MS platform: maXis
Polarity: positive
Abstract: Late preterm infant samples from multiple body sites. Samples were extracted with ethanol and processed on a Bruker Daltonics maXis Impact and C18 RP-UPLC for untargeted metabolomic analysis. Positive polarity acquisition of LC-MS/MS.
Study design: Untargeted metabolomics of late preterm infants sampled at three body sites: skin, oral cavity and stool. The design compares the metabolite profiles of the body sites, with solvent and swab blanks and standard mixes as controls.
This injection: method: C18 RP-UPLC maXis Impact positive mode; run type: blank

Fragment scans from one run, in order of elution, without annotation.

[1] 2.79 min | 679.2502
peak 337.1052 I=50
peak 338.1092 I=11
peak 365.1363 I=100
peak 366.1382 I=19

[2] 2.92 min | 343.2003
peak 81.0681 I=7
peak 84.0803 I=5
peak 99.0439 I=7
peak 101.0246 I=4
peak 102.0925 I=7
peak 105.0338 I=100
peak 106.0378 I=5
peak 123.1167 I=15
peak 145.0502 I=31
peak 163.0759 I=100
peak 164.0797 I=9
peak 202.1073 I=87
peak 203.1112 I=10
peak 228.1268 I=6
peak 243.1451 I=3

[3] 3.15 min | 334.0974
peak 105.0337 I=33
peak 149.0600 I=100
peak 150.0628 I=12
peak 215.0234 I=3

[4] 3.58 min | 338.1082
peak 105.0349 I=30
peak 149.0614 I=22
peak 197.0075 I=31
peak 215.0030 I=14
peak 215.0243 I=34
peak 285.0678 I=24
peak 338.1104 I=100

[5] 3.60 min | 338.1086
peak 105.0345 I=17
peak 149.0578 I=21
peak 197.0143 I=37
peak 215.0210 I=43
peak 338.1077 I=100

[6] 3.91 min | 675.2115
peak 163.0750 I=10
peak 333.0631 I=3
peak 337.1062 I=52
peak 338.1064 I=4
peak 365.1362 I=100
peak 366.1390 I=13

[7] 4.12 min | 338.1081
peak 105.0330 I=21
peak 197.0121 I=22
peak 215.0234 I=48
peak 338.1080 I=100

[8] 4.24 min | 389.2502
peak 105.0357 I=5
peak 149.0155 I=3
peak 149.0604 I=6
peak 197.0110 I=5
peak 215.0229 I=11
peak 389.2512 I=100

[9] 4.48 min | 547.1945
peak 233.0788 I=14
peak 337.1055 I=100
peak 338.1090 I=19

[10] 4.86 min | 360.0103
peak 105.0346 I=50
peak 163.0759 I=100
peak 164.0800 I=10
peak 197.0100 I=5
peak 215.0239 I=10
peak 285.0708 I=5

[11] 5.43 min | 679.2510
peak 337.1054 I=43
peak 338.1071 I=11
peak 365.1361 I=100
peak 366.1413 I=21

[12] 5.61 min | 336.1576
peak 81.0699 I=5
peak 105.0345 I=21
peak 123.1173 I=11
peak 124.1119 I=54
peak 136.0525 I=100
peak 138.0499 I=26
peak 149.0590 I=19
peak 150.0626 I=5
peak 160.9910 I=7
peak 162.0680 I=5
peak 164.0651 I=5
peak 179.0020 I=7
peak 197.0161 I=10
peak 215.0241 I=22
peak 242.1387 I=5
peak 267.0511 I=7
peak 285.0606 I=6

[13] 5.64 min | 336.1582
peak 105.0338 I=98
peak 123.1183 I=20
peak 124.1127 I=93
peak 129.9262 I=19
peak 136.0523 I=100
peak 138.0497 I=67
peak 149.0597 I=85
peak 150.0630 I=43
peak 160.9901 I=23
peak 179.0042 I=47
peak 197.0121 I=60
peak 215.0218 I=86
peak 285.0630 I=15

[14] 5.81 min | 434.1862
peak 91.0549 I=3
peak 107.0854 I=20
peak 108.0891 I=4
peak 119.0857 I=100
peak 120.0892 I=8
peak 129.0561 I=6
peak 133.0652 I=11
peak 135.0808 I=52
peak 136.0824 I=6
peak 147.0655 I=7
peak 153.0317 I=7
peak 166.0386 I=9
peak 175.0446 I=4
peak 185.0105 I=4
peak 233.0747 I=7
peak 303.1237 I=4

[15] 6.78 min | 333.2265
peak 105.0342 I=25
peak 106.0359 I=5
peak 149.0597 I=100
peak 150.0647 I=10
peak 197.0140 I=8
peak 215.0236 I=8
peak 244.1686 I=4
peak 271.1906 I=5
peak 286.2174 I=24
peak 287.2202 I=9
peak 314.2123 I=57
peak 315.2145 I=19
peak 316.2190 I=4
peak 333.2230 I=5

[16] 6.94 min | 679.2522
peak 337.1054 I=44
peak 338.1111 I=11
peak 365.1360 I=100
peak 366.1400 I=20

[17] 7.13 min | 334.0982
peak 105.0339 I=40
peak 106.0401 I=4
peak 149.0603 I=100
peak 150.0630 I=13
peak 160.9962 I=4
peak 197.0108 I=6
peak 215.0238 I=16
peak 267.0531 I=4
peak 308.9067 I=3

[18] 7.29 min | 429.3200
peak 105.0342 I=8
peak 149.0607 I=10
peak 197.0136 I=8
peak 215.0244 I=14
peak 285.0618 I=6
peak 389.0526 I=4
peak 407.0529 I=8
peak 429.3179 I=100

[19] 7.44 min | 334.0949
peak 105.0343 I=32
peak 149.0600 I=100
peak 150.0621 I=9
peak 178.9989 I=5
peak 197.0143 I=5
peak 215.0231 I=9
peak 285.0623 I=3

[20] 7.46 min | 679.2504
peak 337.1051 I=46
peak 338.1106 I=11
peak 365.1364 I=100
peak 366.1390 I=20
peak 367.1439 I=4

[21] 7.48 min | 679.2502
peak 337.1057 I=52
peak 338.1072 I=8
peak 365.1356 I=100
peak 366.1391 I=18

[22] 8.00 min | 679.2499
peak 337.1049 I=55
peak 338.1070 I=10
peak 365.1357 I=100
peak 366.1395 I=23
peak 367.1406 I=4

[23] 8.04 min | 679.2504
peak 337.1051 I=44
peak 338.1071 I=11
peak 365.1360 I=100
peak 366.1397 I=22

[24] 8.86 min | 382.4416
peak 129.0484 I=6
peak 382.4420 I=100

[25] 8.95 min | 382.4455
peak 381.1310 I=7
peak 381.3275 I=9
peak 382.4013 I=9
peak 382.4425 I=100

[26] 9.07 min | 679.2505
peak 337.1051 I=50
peak 338.1092 I=11
peak 365.1364 I=100
peak 366.1412 I=21
peak 367.1434 I=3

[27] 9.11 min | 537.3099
peak 337.1058 I=18
peak 338.1069 I=10
peak 426.7992 I=6
peak 537.3109 I=100

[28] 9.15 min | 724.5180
peak 80.9480 I=29
peak 99.0819 I=33
peak 117.0920 I=60
peak 175.1333 I=54
peak 186.1243 I=30
peak 279.2716 I=30
peak 337.1055 I=100
peak 361.2744 I=47
peak 363.2881 I=52
peak 380.2504 I=35
peak 389.2546 I=40
peak 438.2882 I=31
peak 505.3308 I=46
peak 525.3531 I=45
peak 542.4924 I=65
peak 554.3699 I=39
peak 563.3730 I=32
peak 666.4900 I=53
peak 679.4665 I=52

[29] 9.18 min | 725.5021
peak 99.0821 I=12
peak 117.0904 I=12
peak 175.1353 I=10
peak 184.0732 I=8
peak 215.1452 I=7
peak 233.1750 I=8
peak 244.1735 I=8
peak 331.2109 I=9
peak 337.1022 I=12
peak 361.2728 I=8
peak 363.2925 I=9
peak 371.2373 I=9
peak 380.2504 I=20
peak 389.2506 I=9
peak 409.2692 I=19
peak 438.2876 I=11
peak 438.7928 I=8
peak 447.2992 I=9
peak 467.3012 I=9
peak 467.8252 I=8
peak 542.4969 I=8
peak 564.3828 I=10
peak 621.4223 I=10
peak 666.4838 I=15
peak 679.4646 I=9
peak 725.4980 I=100

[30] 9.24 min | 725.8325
peak 99.0800 I=4
peak 117.0910 I=7
peak 175.1334 I=5
peak 186.1238 I=6
peak 233.1747 I=5
peak 337.1050 I=10
peak 337.2679 I=4
peak 361.2788 I=11
peak 363.2902 I=4
peak 364.2634 I=5
peak 371.2447 I=4
peak 380.2458 I=6
peak 389.2509 I=7
peak 409.2693 I=6
peak 409.7739 I=3
peak 438.2924 I=6
peak 447.2915 I=5
peak 467.3140 I=7
peak 467.8138 I=4
peak 496.3238 I=8
peak 503.3334 I=5
peak 505.3358 I=8
peak 525.3447 I=4
peak 525.8735 I=5
peak 542.4888 I=4
peak 554.3778 I=3
peak 563.3829 I=7
peak 564.3762 I=3
peak 583.3931 I=4
peak 585.5302 I=4
peak 621.4312 I=5
peak 667.4968 I=4
peak 679.4626 I=7
peak 680.4652 I=4
peak 681.4812 I=3
peak 725.8337 I=100
